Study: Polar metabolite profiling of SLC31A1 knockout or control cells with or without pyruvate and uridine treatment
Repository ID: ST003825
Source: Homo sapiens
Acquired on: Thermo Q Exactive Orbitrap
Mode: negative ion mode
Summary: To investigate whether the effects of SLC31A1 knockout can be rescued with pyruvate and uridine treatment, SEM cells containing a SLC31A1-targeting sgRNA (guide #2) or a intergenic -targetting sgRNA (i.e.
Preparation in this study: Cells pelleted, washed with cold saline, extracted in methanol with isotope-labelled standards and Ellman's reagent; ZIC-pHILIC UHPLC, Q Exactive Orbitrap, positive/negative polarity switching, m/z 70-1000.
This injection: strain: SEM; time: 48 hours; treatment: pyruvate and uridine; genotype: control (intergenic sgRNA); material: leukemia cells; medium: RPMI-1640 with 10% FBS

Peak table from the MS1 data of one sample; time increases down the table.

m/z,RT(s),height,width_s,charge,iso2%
371.063,496,8.6e4,5,-,-
380.065,496,7.5e4,5,-,-
243.062,496,7.5e4,5,-,-
217.035,497,3.3e5,21,-,-
189.041,497,2.1e5,15,-,-
423.079,497,2.1e5,9,1,-
86.025,497,2.0e5,6,-,-
321.028,497,1.6e5,8,-,-
267.072,497,1.6e5,15,-,-
199.991,497,1.5e5,28,-,-
93.035,497,1.5e5,27,-,-
279.072,497,1.4e5,7,-,-
290.088,497,1.2e5,5,-,-
333.028,497,1.0e5,6,-,-
114.998,497,1.0e5,6,-,-
562.955,497,9.8e4,16,-,-
313.037,497,8.4e4,6,-,-
363.075,497,7.9e4,5,-,-
147.021,499,3.0e5,9,-,-
149.045,499,2.2e5,8,-,-
145.001,499,2.1e5,11,-,-
144.002,499,1.4e5,11,-,-
515.089,499,1.4e5,17,-,-
135.025,500,4.7e5,11,-,-
123.009,500,2.7e5,28,-,-
114.020,500,2.2e5,15,-,-
159.030,500,1.9e5,28,-,-
187.025,500,1.6e5,14,-,-
307.032,500,1.4e5,21,-,-
162.041,500,1.3e5,21,-,-
308.981,500,1.3e5,9,-,-
162.013,500,1.3e5,9,-,-
361.041,500,1.3e5,8,-,-
292.087,500,1.0e5,5,-,-
487.095,500,1.0e5,6,-,-
100.012,500,1.0e5,8,-,-
320.966,500,9.6e4,17,-,-
561.971,500,9.2e4,5,-,-
361.058,500,9.0e4,5,-,-
594.105,500,7.8e4,5,-,-
